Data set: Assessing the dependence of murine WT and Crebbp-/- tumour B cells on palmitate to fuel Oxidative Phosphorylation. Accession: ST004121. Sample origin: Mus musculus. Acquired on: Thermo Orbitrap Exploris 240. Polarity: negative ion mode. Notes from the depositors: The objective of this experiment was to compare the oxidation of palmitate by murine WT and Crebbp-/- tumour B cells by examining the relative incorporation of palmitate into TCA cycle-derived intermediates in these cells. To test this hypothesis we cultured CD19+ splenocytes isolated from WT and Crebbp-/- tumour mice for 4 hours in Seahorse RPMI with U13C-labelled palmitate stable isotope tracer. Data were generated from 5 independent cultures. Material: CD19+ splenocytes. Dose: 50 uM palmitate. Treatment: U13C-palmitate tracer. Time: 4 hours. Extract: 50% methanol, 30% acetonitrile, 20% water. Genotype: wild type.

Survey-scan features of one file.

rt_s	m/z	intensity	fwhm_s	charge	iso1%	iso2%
531	180.958	4.0e4	24	-	-	-
531	170.082	3.7e4	36	-	-	-
531	335.902	3.7e4	26	-	-	-
532	156.943	8.6e4	26	-	-	-
532	228.932	7.3e4	23	-	-	-
533	117.929	1.6e5	4	-	-	-
533	355.098	6.3e4	25	-	-	-
533	240.022	4.7e4	27	-	-	-
533	170.102	4.0e4	35	-	-	-
534	195.906	7.0e5	6	-	-	-
534	261.016	7.3e4	7	-	-	-
534	193.014	3.9e4	39	-	-	-
535	239.034	4.2e5	9	1	10	-
535	122.968	1.0e5	25	-	-	-
535	134.047	6.6e4	27	-	-	-
535	448.004	3.4e5	8	1	11	-
535	659.092	7.0e4	8	-	-	-
535	193.035	5.9e4	16	-	-	-
535	166.957	3.7e4	25	-	-	-
536	350.860	2.1e5	9	-	-	-
536	637.110	8.8e4	8	-	-	-
536	469.986	8.1e4	8	-	-	-
536	274.880	7.2e4	15	-	-	-
536	196.905	6.1e4	15	-	-	-
536	463.969	3.5e4	7	-	-	-
537	100.986	1.4e5	37	-	-	-
537	105.038	5.2e4	40	-	-	-
538	146.018	2.3e5	8	-	-	-
538	149.028	1.4e5	8	-	-	-
538	102.028	1.3e5	9	-	-	-
538	106.041	1.1e5	5	-	-	-
538	103.031	9.5e4	9	-	-	-
538	104.034	6.3e4	9	-	-	-
538	611.006	5.2e4	6	-	-	-
538	83.025	5.0e4	13	-	-	-
538	466.002	4.5e4	14	-	-	-
539	78.959	5.7e5	4	-	-	-
539	179.056	4.9e5	8	1	8	-
539	101.024	4.5e5	11	-	-	-
539	147.021	4.3e5	9	-	-	-
539	148.024	2.0e5	8	-	-	-
539	201.986	1.5e5	8	-	-	-
539	589.023	1.5e5	8	-	-	-
539	329.055	1.4e5	8	-	-	-
539	351.037	7.6e4	6	-	-	-
539	235.962	6.9e4	8	-	-	-
539	267.958	6.8e4	6	-	-	-
539	239.971	6.6e4	8	-	-	-
539	150.031	6.5e4	8	-	-	-
539	373.081	5.4e4	8	-	-	-
539	536.082	4.7e4	5	-	-	-
539	562.188	3.7e4	5	-	-	-
540	192.911	3.1e5	4	-	-	-
540	273.883	2.1e5	8	-	-	-
540	239.937	2.0e5	3	-	-	-
540	196.903	1.7e5	5	-	-	-
540	117.929	1.4e5	5	-	-	-
540	216.854	7.8e4	8	-	-	-
540	270.889	6.2e4	13	-	-	-
540	176.895	6.0e4	8	-	-	-
540	346.977	5.7e4	6	-	-	-
540	730.043	5.0e4	6	-	-	-
540	253.050	4.8e4	9	-	-	-
540	317.949	3.8e4	5	-	-	-
541	391.954	1.7e5	6	-	-	-
541	514.101	1.5e5	6	-	-	-
541	361.007	1.1e5	7	-	-	-
541	567.041	8.2e4	6	-	-	-
541	179.992	6.3e4	8	-	-	-
541	399.940	6.0e4	7	-	-	-
541	218.989	5.1e4	5	-	-	-
541	223.994	4.9e4	7	-	-	-
541	342.057	3.9e4	5	-	-	-
541	263.942	3.7e4	7	-	-	-
542	444.032	6.4e5	6	1	7	-
542	340.998	4.1e5	6	-	-	-
542	422.050	2.3e5	5	-	-	-
542	161.994	2.2e5	8	-	-	-
542	585.051	2.1e5	4	-	-	-
542	466.014	2.0e5	5	-	-	-
542	563.069	1.7e5	4	-	-	-
542	704.088	1.7e5	4	-	-	-
542	313.977	1.6e5	6	-	-	-
542	492.119	1.5e5	7	-	-	-
542	320.075	1.5e5	5	-	-	-
542	373.944	1.5e5	6	-	-	-
542	726.071	1.4e5	4	-	-	-
542	633.138	9.9e4	5	-	-	-
542	318.978	9.7e4	6	-	-	-
542	324.995	9.5e4	6	-	-	-
542	607.033	9.4e4	5	-	-	-
542	503.999	9.1e4	12	-	-	-
542	655.120	8.5e4	5	-	-	-
542	296.966	8.3e4	6	-	-	-
542	708.061	8.2e4	5	-	-	-
542	464.006	7.9e4	5	-	-	-
542	355.933	7.6e4	6	-	-	-
542	318.987	7.4e4	5	-	-	-
542	459.997	7.3e4	5	-	-	-
542	380.990	7.1e4	6	-	-	-
542	774.157	6.7e4	4	-	-	-
542	347.040	6.5e4	8	-	-	-
542	180.004	6.1e4	8	-	-	-
542	748.053	5.8e4	4	-	-	-
542	485.988	5.7e4	5	-	-	-
542	321.963	5.6e4	7	-	-	-
542	103.004	5.5e4	19	-	-	-
542	297.963	5.1e4	6	-	-	-
542	241.960	4.6e4	6	-	-	-
542	481.979	4.2e4	6	-	-	-
542	444.971	4.2e4	5	-	-	-
542	677.102	4.1e4	4	-	-	-
542	849.080	4.0e4	4	-	-	-
542	160.025	3.8e4	8	-	-	-
542	487.996	3.8e4	5	-	-	-
542	402.972	3.8e4	5	-	-	-
543	281.953	6.1e4	7	-	-	-
543	177.040	4.4e4	10	-	-	-
543	359.008	3.9e4	4	-	-	-
543	94.982	3.5e4	7	-	-	-
544	297.955	3.7e5	4	-	-	-
544	400.990	3.3e5	4	-	-	-
544	252.924	2.8e5	3	-	-	-
544	135.030	2.4e5	9	-	-	-
544	176.935	2.4e5	4	-	-	-
544	219.978	2.1e5	9	-	-	-
544	379.008	1.9e5	4	-	-	-
544	333.059	1.7e5	4	-	-	-
544	196.895	1.6e5	4	-	-	-
544	542.009	1.5e5	3	-	-	-
544	683.028	9.0e4	4	-	-	-
544	422.972	8.8e4	4	-	-	-
544	563.991	5.8e4	4	-	-	-
544	204.051	5.1e4	4	-	-	-
544	275.936	4.6e4	12	-	-	-
544	198.992	3.6e4	9	-	-	-
545	174.947	6.4e5	6	-	-	-
545	259.971	3.9e5	5	-	-	-
545	314.880	3.6e5	3	-	-	-
545	357.947	3.5e5	4	-	-	-
545	449.076	8.6e4	5	-	-	-
546	335.966	3.4e5	6	-	-	-
546	523.999	3.2e5	7	-	-	-
546	651.879	1.8e5	4	-	-	-
546	455.924	1.8e5	4	-	-	-
546	96.960	1.7e5	5	-	-	-
546	198.918	1.4e5	5	-	-	-
546	288.997	6.9e4	8	-	-	-
546	457.888	6.0e4	4	-	-	-
547	433.942	5.6e5	5	-	-	-
547	555.865	2.2e5	4	-	-	-
548	629.896	7.3e5	5	-	-	-
548	727.873	5.4e5	6	-	-	-
548	825.850	2.6e5	6	-	-	-
548	184.961	1.6e5	188	-	-	-
548	755.341	1.5e5	7	-	-	-
548	612.802	6.9e4	4	-	-	-
548	512.832	6.8e4	6	-	-	-
548	436.828	3.9e4	4	-	-	-
549	804.329	1.7e5	8	-	-	-
549	621.976	9.9e4	10	-	-	-
549	210.992	9.4e4	149	-	-	-
549	766.331	8.4e4	6	-	-	-
549	428.847	4.6e4	4	-	-	-
549	308.057	7.0e5	185	1	10	5
549	853.317	1.4e5	6	-	-	-
549	784.812	8.1e4	7	-	-	-
549	397.890	6.9e4	12	-	-	-
549	134.943	6.2e4	9	-	-	-
549	175.947	5.9e4	16	-	-	-
549	224.028	5.6e4	18	-	-	-
549	239.060	5.4e4	13	-	-	-
549	166.016	4.3e4	7	-	-	-
550	742.333	5.2e5	8	-	-	-
550	398.886	2.5e5	17	-	-	-
550	889.298	2.2e5	7	-	-	-
550	198.918	2.0e5	6	-	-	-
550	198.893	1.9e5	7	-	-	-
550	132.946	1.5e5	9	-	-	-
550	226.930	1.1e5	12	-	-	-
550	73.231	1.0e5	8	-	-	-
550	686.835	9.0e4	10	-	-	-
550	140.977	8.6e4	9	-	-	-
550	286.010	6.6e4	19	-	-	-
550	116.072	5.7e4	39	-	-	-
550	166.994	5.4e4	207	-	-	-
550	692.817	4.9e4	8	-	-	-
551	840.310	6.0e5	9	1	17	-
551	97.974	2.4e5	8	-	-	-
551	316.869	2.2e5	18	-	-	-
551	634.745	1.5e5	13	-	-	-
551	588.858	1.4e5	11	-	-	-
551	693.344	1.3e5	8	-	-	-
551	100.040	1.0e5	237	-	-	-
551	256.910	9.3e4	7	-	-	-
551	202.932	6.4e4	9	-	-	-
551	171.139	6.3e4	7	-	-	-
552	880.785	3.2e5	11	-	-	-
552	74.025	1.8e5	34	-	-	-
552	96.956	1.8e5	4	-	-	-
